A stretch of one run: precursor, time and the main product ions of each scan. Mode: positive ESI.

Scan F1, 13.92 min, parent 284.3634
      m/z    height
 127.9401        28
 132.9986        28
 133.0606        30
 135.0702        38
 136.9552        19
 143.0309        30
 144.0492        18
 171.0079        12
 198.9727        23
 198.9923        23
 208.0329        17
 211.0062        36
 212.2223        35
 216.9927        25
 224.9995         8
 235.0082       100
 241.0396        24
 244.0158        28

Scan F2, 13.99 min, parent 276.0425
      m/z    height
 115.9898        35
 136.9542        37
 155.0026        33
 161.0349        39
 165.9436        38
 173.9737        40
 178.9617        28
 181.1090        32
 181.9725        39
 192.9874        37
 198.9939        69
 199.9755        37
 200.9740        58
 210.0041        46
 216.9927        50
 218.9882        31
 229.9769        32
 232.9932        44
 235.0104       100
 236.0108        29
 246.9661        31
 256.9113        36

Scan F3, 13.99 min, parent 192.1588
      m/z    height
  96.9689        57
 105.9732        55
 106.8542         9
 106.9942        40
 114.0047        35
 114.9781        42
 115.0122        49
 115.0293        11
 117.9596        49
 122.9908        37
 123.9874       100
 133.9967        20
 134.9731        43
 152.9821        40

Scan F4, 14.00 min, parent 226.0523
      m/z    height
  97.9987        21
 101.9732        21
 104.9861        21
 114.9759        20
 118.9940        18
 120.9803        31
 121.9511        21
 134.9662        19
 138.9962       100
 140.9887        22
 156.9515        19
 157.0138        33
 161.9100        18
 166.9971        21
 168.9940        19
 175.0267        18
 184.0297        21
 185.0134        42
 186.0061        24
 201.0022        19
 203.0296        22
 204.9410        21

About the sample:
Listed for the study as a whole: Acropora, Porites
MS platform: maXis
Setting: Malden island
Extract: 70% methanol
Transect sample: A
Material: coral or algae tissue disc
Method: maXis qTOF positive mode
Dataset: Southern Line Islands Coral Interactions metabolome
